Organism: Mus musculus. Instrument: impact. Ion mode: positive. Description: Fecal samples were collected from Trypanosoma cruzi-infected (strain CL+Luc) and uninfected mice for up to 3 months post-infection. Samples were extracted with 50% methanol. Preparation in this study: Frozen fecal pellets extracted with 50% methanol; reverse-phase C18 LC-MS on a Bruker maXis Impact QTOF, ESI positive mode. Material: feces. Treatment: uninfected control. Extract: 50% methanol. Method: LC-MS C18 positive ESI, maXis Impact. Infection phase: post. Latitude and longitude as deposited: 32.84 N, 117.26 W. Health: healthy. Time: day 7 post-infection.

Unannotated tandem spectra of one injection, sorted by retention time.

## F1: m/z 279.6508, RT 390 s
mass/charge        Relative intensity
81.076             15
86.102             17
95.090             7
104.111            37
112.995            32
125.003            21
131.007            16
136.936            24
149.016            12
154.947            17
162.951            19
172.955            11
180.961            20
184.077            100
190.967            8
198.971            21
210.970            12
216.981            14

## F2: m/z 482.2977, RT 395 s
mass/charge        Relative intensity
131.074            14
149.101            5
181.085            4
201.101            4
230.123            6
308.298            17
309.301            4
411.330            9
446.287            26
446.790            16
447.297            6
461.268            4
463.283            11
464.287            7
465.305            4
479.281            11
480.279            6
482.296            100

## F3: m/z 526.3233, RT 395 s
mass/charge        Relative intensity
103.079            3
117.095            2
131.074            19
165.094            11
184.076            3
201.099            5
223.132            3
224.173            2
230.122            6
259.137            3
337.276            2
490.315            35
490.819            22
491.315            7
491.823            2
509.294            2
523.327            3
526.324            100

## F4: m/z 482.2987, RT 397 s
mass/charge        Relative intensity
117.096            2
131.075            7
165.094            3
181.087            4
189.130            2
201.098            6
202.105            2
289.163            2
308.297            100
309.299            22
315.235            3
405.234            2
411.326            3
446.289            16
446.786            7
479.276            6
480.285            2
482.299            57

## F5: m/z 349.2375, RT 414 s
mass/charge        Relative intensity
95.091             11
97.106             5
137.060            5
145.103            5
149.063            5
151.078            13
159.122            6
163.084            6
168.101            5
190.992            5
235.098            11
247.090            5
291.164            5
317.183            5
320.298            5
335.189            19
347.255            11
349.236            100

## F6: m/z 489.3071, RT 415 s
mass/charge        Relative intensity
95.089             3
103.047            3
109.105            3
117.096            3
131.074            3
147.121            3
159.119            3
165.095            12
201.101            4
229.130            3
231.133            3
419.181            4
453.296            8
453.795            5
460.301            4
487.295            4
487.345            9
489.305            100

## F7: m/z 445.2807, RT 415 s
mass/charge        Relative intensity
95.092             12
109.106            11
120.086            19
135.120            14
147.120            14
149.135            10
151.080            13
161.136            10
165.097            21
171.120            10
201.100            16
205.124            11
230.123            15
322.170            14
409.268            23
409.774            10
425.342            17
445.279            100

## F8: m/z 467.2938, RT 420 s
mass/charge        Relative intensity
109.106            8
133.106            4
149.099            5
239.150            5
248.146            5
257.150            4
292.303            6
315.236            5
320.202            6
438.288            5
465.300            23
467.292            100

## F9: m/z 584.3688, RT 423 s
mass/charge        Relative intensity
103.080            3
117.095            2
131.074            16
132.079            1
175.137            2
189.118            1
201.098            2
230.120            3
259.138            2
288.163            2
385.219            2
517.318            1
548.302            2
548.356            28
548.858            15
549.359            8
549.860            2
584.365            100

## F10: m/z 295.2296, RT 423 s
mass/charge        Relative intensity
67.062             3
81.038             4
81.076             4
91.057             3
93.074             5
95.054             5
95.090             6
105.077            4
107.089            3
110.065            18
124.081            5
133.106            3
135.121            4
151.114            4
250.254            12
251.257            4
278.250            100
279.255            21

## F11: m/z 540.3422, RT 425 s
mass/charge        Relative intensity
103.081            2
117.095            3
131.074            10
162.910            1
175.136            1
194.112            1
201.100            3
230.120            3
361.191            1
418.074            1
487.326            1
497.372            2
504.333            17
504.830            12
505.335            5
511.338            1
538.353            1
540.341            100

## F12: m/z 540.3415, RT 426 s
mass/charge        Relative intensity
103.081            1
117.095            2
131.075            4
175.137            2
230.119            2
233.180            1
259.145            1
289.170            1
327.179            1
361.183            2
419.223            1
497.366            1
504.331            8
504.832            6
505.332            4
505.843            1
511.339            2
540.340            100

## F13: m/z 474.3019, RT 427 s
mass/charge        Relative intensity
95.090             3
107.093            4
109.106            5
121.105            4
131.075            14
135.121            4
151.080            3
165.095            24
166.099            3
194.109            3
203.112            4
205.126            5
230.122            5
231.138            4
438.290            37
438.789            17
439.292            11
474.300            100

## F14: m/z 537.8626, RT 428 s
mass/charge        Relative intensity
99.085             21
103.043            36
117.096            54
131.073            58
175.137            63
184.078            55
255.161            19
331.208            24
361.191            28
389.253            25
419.228            47
477.270            32
504.328            100
504.830            45
511.337            48
511.846            26
535.317            29
536.309            22

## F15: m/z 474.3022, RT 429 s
mass/charge        Relative intensity
119.089            4
131.073            6
133.105            4
147.122            4
151.081            4
159.120            5
165.095            24
191.112            4
194.111            5
201.101            7
205.127            6
223.130            4
259.142            6
281.143            4
438.291            37
438.792            17
439.294            6
474.300            100

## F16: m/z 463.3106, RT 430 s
mass/charge        Relative intensity
109.104            3
123.086            5
131.075            10
132.079            3
147.085            3
149.137            3
151.079            100
152.083            11
165.094            6
175.153            2
177.093            3
191.111            5
205.127            2
217.130            2
331.213            3
412.334            2
460.332            4
461.265            2

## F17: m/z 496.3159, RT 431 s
mass/charge        Relative intensity
87.050             2
104.110            1
116.076            2
117.093            2
135.118            2
151.081            1
155.013            3
165.093            2
175.141            1
184.075            4
460.302            3
465.298            1
467.314            4
477.306            2
493.297            4
494.299            2
494.360            2
496.312            100

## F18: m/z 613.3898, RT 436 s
mass/charge        Relative intensity
103.080            4
117.096            5
131.074            14
132.075            2
175.137            3
189.116            3
193.121            2
230.121            2
233.140            2
259.141            2
288.164            2
577.377            19
577.878            12
578.377            5
578.875            2
611.324            2
611.426            2
613.388            100

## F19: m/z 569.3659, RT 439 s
mass/charge        Relative intensity
103.044            1
103.079            1
117.096            4
131.075            5
165.095            3
175.138            2
201.098            1
259.141            1
361.189            1
371.244            1
419.227            1
447.299            1
533.353            7
533.853            5
534.353            1
535.308            1
540.357            2
569.362            100

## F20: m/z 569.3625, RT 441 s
mass/charge        Relative intensity
87.050             1
99.085             1
103.044            2
115.079            1
117.095            3
131.073            2
165.096            3
175.137            2
233.177            1
361.187            1
389.256            1
419.224            1
477.268            1
533.349            4
535.309            2
540.363            2
540.856            2
569.362            100

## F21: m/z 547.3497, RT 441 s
mass/charge        Relative intensity
87.049             1
117.097            3
131.074            3
175.137            4
184.077            2
233.180            2
255.161            1
375.196            2
433.240            1
487.276            3
511.347            3
511.839            4
512.345            2
518.345            2
518.848            1
523.321            1
545.369            2
547.349            100

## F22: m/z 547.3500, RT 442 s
mass/charge        Relative intensity
99.085             1
103.044            3
104.110            1
117.095            4
157.127            1
175.136            2
184.076            2
233.177            1
317.158            1
375.200            1
433.240            1
487.283            3
491.279            1
511.338            3
511.852            2
518.346            2
518.849            1
547.347            100

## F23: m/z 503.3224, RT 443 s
mass/charge        Relative intensity
122.031            3
131.074            6
149.105            2
181.082            1
201.098            2
230.120            2
259.132            2
288.163            2
403.240            2
467.216            1
467.313            46
467.812            26
468.315            9
468.811            3
500.379            4
501.302            3
501.353            13
503.323            100

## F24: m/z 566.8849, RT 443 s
mass/charge        Relative intensity
103.043            63
115.079            59
117.095            86
131.075            39
147.069            37
165.096            78
175.135            59
233.176            40
303.144            50
313.203            53
361.183            100
419.224            75
477.269            55
533.352            73
535.307            42
540.358            83
540.855            37
565.329            37

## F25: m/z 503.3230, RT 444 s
mass/charge        Relative intensity
117.094            2
122.033            2
131.073            4
175.136            2
259.143            2
371.240            2
403.236            2
447.294            2
461.282            3
467.310            35
467.812            20
468.315            9
468.820            2
500.381            6
501.267            2
501.355            30
503.322            100

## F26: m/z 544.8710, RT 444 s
mass/charge        Relative intensity
79.068             28
103.043            82
104.112            37
117.094            100
131.074            46
161.083            33
165.094            26
175.136            80
375.198            51
389.257            32
433.244            72
487.275            42
491.295            53
511.327            41
518.342            57
519.345            48
523.335            32
543.312            40

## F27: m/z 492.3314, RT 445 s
mass/charge        Relative intensity
105.072            34
115.080            29
117.095            22
131.074            100
135.118            46
155.013            71
165.094            78
331.219            22
403.233            30
461.270            23
489.334            34

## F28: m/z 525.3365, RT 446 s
mass/charge        Relative intensity
86.101             4
99.085             2
104.112            13
117.096            3
125.004            5
131.073            2
175.137            2
184.076            63
185.079            3
258.112            4
341.309            4
447.263            3
489.328            2
496.332            5
496.835            3
505.299            2
506.358            4
525.334            100

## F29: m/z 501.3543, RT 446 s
mass/charge        Relative intensity
79.070             1
117.094            1
131.077            3
135.122            1
201.100            1
457.282            1
467.310            9
467.811            7
468.317            2
498.326            3
498.363            2
499.266            1
499.329            8
499.378            16
501.356            100

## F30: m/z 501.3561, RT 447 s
mass/charge        Relative intensity
87.049             1
117.095            2
131.074            4
165.095            1
307.152            1
467.310            9
467.811            6
468.309            1
498.330            2
499.336            9
499.376            13
501.357            100

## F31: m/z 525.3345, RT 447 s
mass/charge        Relative intensity
86.101             2
104.112            9
117.094            3
125.004            3
157.107            1
184.077            35
185.079            3
255.157            2
258.112            1
331.179            2
331.208            1
341.306            2
389.223            3
496.334            5
496.834            3
497.333            2
506.361            3
525.336            100

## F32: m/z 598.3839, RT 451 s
mass/charge        Relative intensity
59.058             1
99.085             1
103.081            2
117.095            6
131.074            15
175.137            3
230.122            1
233.183            1
337.256            1
389.249            1
501.304            1
562.370            14
562.873            9
563.375            4
563.882            2
593.358            1
595.368            1
598.381            100

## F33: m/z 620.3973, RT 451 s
mass/charge        Relative intensity
99.086             2
103.045            1
117.095            3
131.073            7
165.095            1
175.138            5
233.179            3
291.217            1
371.241            1
540.004            2
558.009            1
584.384            10
584.886            5
585.387            2
617.355            1
617.399            2
618.400            1
620.395            100

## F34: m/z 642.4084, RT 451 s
mass/charge        Relative intensity
117.095            8
131.074            6
157.110            2
165.094            6
175.136            3
233.178            2
279.233            2
333.158            2
391.198            2
429.279            1
469.366            8
470.378            2
606.404            4
606.897            3
613.410            2
613.912            2
623.365            2
642.409            100

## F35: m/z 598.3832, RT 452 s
mass/charge        Relative intensity
99.085             1
117.095            6
131.075            5
157.126            1
175.137            3
233.178            3
291.221            1
313.203            1
371.243            1
419.227            1
457.330            1
477.271            1
562.374            4
562.875            3
563.375            2
569.380            1
569.883            2
598.382            100

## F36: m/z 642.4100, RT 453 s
mass/charge        Relative intensity
103.043            3
115.081            2
117.095            6
131.074            2
157.107            2
165.094            5
175.137            4
233.178            2
391.198            2
449.238            2
469.366            5
507.277            2
565.318            2
606.399            3
613.404            3
613.909            2
623.364            3
642.408            100

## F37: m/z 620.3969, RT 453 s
mass/charge        Relative intensity
87.051             1
99.085             2
103.044            2
115.080            1
117.096            7
131.075            2
165.096            1
175.136            4
233.178            2
313.204            1
347.170            1
371.242            1
521.290            1
584.382            3
584.890            2
591.387            2
591.893            2
620.395            100

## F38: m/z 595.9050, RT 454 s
mass/charge        Relative intensity
103.044            42
115.080            24
117.095            100
131.077            26
157.123            19
175.137            67
233.177            34
313.200            27
361.189            26
389.248            21
457.332            20
477.271            29
535.315            34
562.367            28
562.875            18
569.377            48
569.883            31
593.346            27

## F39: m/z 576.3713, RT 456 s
mass/charge        Relative intensity
99.085             1
103.044            3
117.096            4
131.076            1
157.126            2
175.137            2
233.179            2
276.067            2
313.202            1
317.163            1
375.202            2
433.245            2
491.285            2
540.367            1
547.364            2
547.870            2
549.324            1
576.369            100

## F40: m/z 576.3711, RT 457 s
mass/charge        Relative intensity
81.037             1
87.050             1
99.085             1
103.043            3
115.080            2
117.096            4
175.137            2
276.067            2
313.201            1
375.202            2
389.252            1
433.243            2
447.301            1
491.283            2
547.374            3
547.866            2
549.326            2
576.369            100

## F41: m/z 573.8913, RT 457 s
mass/charge        Relative intensity
87.050             41
103.043            56
117.094            100
157.110            33
157.126            50
175.138            77
233.179            28
276.067            41
299.147            27
313.199            34
317.162            38
375.201            58
433.245            52
491.283            49
540.350            28
547.369            77
547.871            41
549.331            35

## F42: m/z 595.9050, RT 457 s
mass/charge        Relative intensity
103.045            21
117.096            100
147.067            21
157.123            20
175.136            50
313.200            19
361.184            19
419.227            44
457.335            25
477.260            25
535.310            23
562.368            19
569.379            51
569.890            21
592.393            29
592.893            24
593.353            47
594.357            18

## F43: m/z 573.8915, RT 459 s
mass/charge        Relative intensity
103.043            79
117.094            99
133.090            40
157.109            32
175.135            100
233.179            47
276.066            30
313.194            34
317.162            55
375.201            58
389.252            31
433.237            75
491.283            57
540.856            30
547.365            71
549.324            64
570.376            54
570.873            38

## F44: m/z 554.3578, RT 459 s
mass/charge        Relative intensity
99.087             1
108.092            1
117.059            2
117.095            4
131.075            3
175.137            1
233.175            1
313.275            1
331.175            2
389.225            1
447.261            1
487.328            1
505.302            2
507.309            1
518.343            1
525.352            3
525.857            3
554.356            100

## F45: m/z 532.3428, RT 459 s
mass/charge        Relative intensity
87.049             4
117.096            7
131.075            18
194.114            3
403.236            3
496.332            31
496.839            19
497.336            10
532.343            100

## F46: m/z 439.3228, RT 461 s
mass/charge        Relative intensity
93.075             14
105.074            15
107.089            18
119.090            20
121.106            17
123.048            24
123.121            17
135.122            22
147.122            33
149.137            14
161.136            20
163.151            16
165.095            100
166.098            15
175.152            17
191.106            14
203.182            25
205.126            18

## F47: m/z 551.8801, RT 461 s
mass/charge        Relative intensity
117.059            17
117.095            64
121.105            14
157.109            15
175.137            21
184.074            13
233.178            12
255.155            16
313.202            13
313.278            17
331.175            21
389.215            45
447.258            45
448.260            13
487.326            30
505.302            33
525.350            100
525.858            61

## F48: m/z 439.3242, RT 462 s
mass/charge        Relative intensity
95.089             25
107.089            18
109.105            24
119.091            21
121.106            42
123.049            41
123.121            16
133.104            30
135.120            33
145.105            25
147.122            32
149.135            22
159.121            19
161.137            21
163.152            21
165.095            100
203.182            23
205.127            42

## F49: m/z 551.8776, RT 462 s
mass/charge        Relative intensity
117.057            35
117.096            85
131.077            31
145.093            31
175.098            43
175.135            33
233.179            30
252.137            34
255.156            35
313.199            32
331.171            32
389.221            67
447.263            61
505.298            75
525.350            100
525.824            38
549.359            36
550.364            35

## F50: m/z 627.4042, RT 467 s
mass/charge        Relative intensity
99.086             1
103.044            1
117.095            5
157.125            2
175.136            4
233.179            2
313.205            1
331.213            1
361.186            2
389.256            2
419.226            2
477.267            3
535.308            2
591.392            1
593.351            2
598.400            2
598.904            1
627.402            100

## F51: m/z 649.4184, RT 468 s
mass/charge        Relative intensity
81.037             2
103.043            3
115.078            1
117.095            5
131.074            1
175.135            4
186.129            1
233.177            2
335.257            6
336.263            2
389.252            2
405.211            3
463.256            2
471.382            3
521.290            1
579.331            2
637.381            3
649.415            100

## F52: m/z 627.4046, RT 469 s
mass/charge        Relative intensity
99.084             1
103.042            1
117.095            4
175.138            2
233.177            1
255.159            1
313.202            1
361.186            3
371.242            1
389.252            2
419.230            2
447.294            1
477.271            2
535.310            2
593.354            3
598.402            2
598.899            1
627.403            100

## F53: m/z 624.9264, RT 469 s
mass/charge        Relative intensity
99.085             18
103.044            24
117.096            49
157.112            13
175.137            43
233.180            16
303.144            14
361.188            21
389.256            11
419.225            15
477.267            12
535.308            13
593.352            20
598.404            20
598.905            19
621.414            17
622.031            100
623.030            18

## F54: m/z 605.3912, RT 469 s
mass/charge        Relative intensity
87.050             1
103.044            2
115.081            1
117.095            4
165.094            8
175.138            3
233.177            1
313.204            1
375.198            3
389.251            1
433.243            2
491.284            2
549.323            1
576.386            2
576.889            2
603.341            1
603.409            1
605.390            100

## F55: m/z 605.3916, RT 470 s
mass/charge        Relative intensity
87.049             1
99.086             1
103.044            2
117.095            5
165.096            5
175.137            3
233.179            2
313.200            1
317.157            1
375.198            2
389.255            1
433.242            2
491.286            2
549.325            2
576.389            3
576.886            2
603.402            1
605.390            100

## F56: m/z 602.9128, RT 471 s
mass/charge        Relative intensity
103.043            62
115.080            23
117.095            100
157.109            27
157.126            41
165.095            29
175.136            86
233.181            30
255.157            23
375.201            30
389.253            24
433.241            52
491.280            53
549.330            28
576.393            40
576.886            37
599.398            47
601.362            27

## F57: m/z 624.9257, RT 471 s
mass/charge        Relative intensity
81.036             8
103.042            8
117.094            27
131.075            10
157.126            13
175.137            26
233.177            9
313.196            9
331.209            7
419.230            12
477.264            9
540.002            10
593.348            14
598.400            7
621.418            25
621.914            13
622.028            100
623.028            19

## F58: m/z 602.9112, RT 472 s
mass/charge        Relative intensity
103.043            43
115.081            39
117.094            98
131.077            33
157.107            34
161.082            48
165.095            77
175.136            68
233.177            33
375.198            44
433.240            75
491.286            42
542.689            45
549.320            53
576.382            100
599.403            94
599.906            42
601.366            38

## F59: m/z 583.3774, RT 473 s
mass/charge        Relative intensity
99.085             1
115.080            2
117.095            3
157.111            1
175.136            3
233.174            1
331.178            1
331.215            2
389.214            3
447.257            2
448.258            1
505.294            2
554.368            3
554.876            3
555.375            1
563.339            2
564.341            1
583.375            100

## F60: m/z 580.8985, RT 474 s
mass/charge        Relative intensity
117.060            40
117.096            38
145.090            19
157.109            22
175.138            48
186.130            26
233.177            31
331.173            22
371.234            27
389.208            37
389.248            37
447.257            53
505.296            42
554.377            100
554.879            60
563.337            21
577.388            26
579.348            20

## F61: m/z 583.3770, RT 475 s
mass/charge        Relative intensity
99.087             1
117.058            1
117.095            4
145.090            1
157.107            1
175.102            1
175.137            2
233.179            1
313.202            2
331.177            2
389.215            3
447.259            2
505.303            2
554.374            6
554.878            4
563.344            2
564.344            1
583.378            100

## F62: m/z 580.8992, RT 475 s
mass/charge        Relative intensity
81.037             31
115.080            32
117.059            54
117.094            77
175.133            45
301.155            29
331.176            29
331.213            34
389.217            69
389.247            39
429.286            26
447.256            60
505.299            58
554.374            100
554.876            83
563.343            34
564.347            35
577.391            34

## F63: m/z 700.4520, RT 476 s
mass/charge        Relative intensity
99.085             2
103.045            2
108.092            3
115.079            2
117.094            5
157.107            2
157.125            2
175.136            5
233.178            3
313.201            2
331.212            2
391.199            3
507.285            2
565.321            2
623.367            3
671.450            3
681.403            4
700.451            100

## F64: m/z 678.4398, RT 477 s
mass/charge        Relative intensity
87.050             3
103.043            3
108.091            2
115.081            2
117.095            8
131.074            2
137.110            1
175.137            9
186.130            2
233.181            3
255.159            2
389.249            2
463.249            1
521.288            2
579.340            1
637.379            2
642.932            2
678.437            100

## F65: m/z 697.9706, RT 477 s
mass/charge        Relative intensity
87.049             16
103.045            30
108.090            19
115.079            19
117.095            100
157.108            15
157.126            29
175.137            56
186.128            34
233.180            33
391.195            23
449.246            15
565.321            19
623.361            20
671.447            18
681.409            15
694.463            51
694.966            26

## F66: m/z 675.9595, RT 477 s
mass/charge        Relative intensity
99.085             20
103.042            25
108.090            24
115.079            27
117.096            100
137.113            19
157.129            18
175.137            78
233.178            38
291.219            18
313.202            20
405.211            24
447.297            20
463.254            23
505.336            19
579.337            26
637.383            22
649.931            17

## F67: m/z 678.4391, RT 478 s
mass/charge        Relative intensity
103.043            3
115.078            2
117.095            6
157.110            2
157.126            2
175.136            5
186.129            1
233.176            2
255.158            2
347.166            2
405.211            2
463.254            2
521.288            3
579.333            2
637.376            3
649.429            2
649.938            2
678.436            100

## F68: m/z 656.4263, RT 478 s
mass/charge        Relative intensity
87.047             1
99.085             1
103.045            2
108.089            1
117.095            6
157.107            1
175.137            5
233.178            2
313.202            2
361.185            2
389.249            1
419.226            2
477.270            2
535.309            2
593.352            2
627.923            1
651.393            2
656.424            100

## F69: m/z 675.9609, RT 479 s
mass/charge        Relative intensity
87.049             24
103.043            42
115.080            34
117.094            84
133.090            25
157.126            29
175.137            100
186.128            24
233.176            38
347.172            21
389.249            27
405.208            30
463.254            25
521.291            20
579.333            26
637.382            26
649.431            28
672.450            32

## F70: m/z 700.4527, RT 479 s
mass/charge        Relative intensity
99.085             3
103.043            3
117.095            10
157.108            3
157.123            3
158.077            2
175.135            4
186.127            2
233.178            2
333.159            2
389.250            3
391.195            2
447.296            2
449.235            2
507.282            2
565.319            2
681.401            2
700.449            100

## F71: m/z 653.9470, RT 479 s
mass/charge        Relative intensity
99.086             20
103.042            26
115.081            20
117.095            100
147.070            20
157.127            33
175.137            83
186.130            21
233.177            35
331.210            24
389.252            21
419.231            34
447.297            29
477.265            36
535.311            23
593.352            29
627.422            42
651.396            23

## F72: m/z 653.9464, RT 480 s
mass/charge        Relative intensity
87.049             22
99.086             23
103.043            39
117.095            100
147.072            21
157.126            25
175.137            83
233.177            34
313.201            22
361.186            33
419.229            35
477.269            32
535.311            30
593.349            31
627.419            31
627.919            22
650.438            20
651.398            39

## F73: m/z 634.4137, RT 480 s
mass/charge        Relative intensity
87.049             2
103.044            3
117.095            5
157.128            3
175.137            4
233.176            2
317.158            1
371.240            1
375.201            1
389.250            2
433.243            2
491.283            3
549.326            2
605.408            2
605.907            2
607.368            1
631.413            1
634.411            100

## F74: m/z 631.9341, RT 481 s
mass/charge        Relative intensity
87.050             31
103.044            27
108.090            18
117.096            100
157.110            30
175.137            59
186.130            18
233.178            42
291.224            18
313.202            25
375.202            23
389.254            28
433.241            37
491.283            44
549.325            23
605.412            33
605.908            23
607.364            28
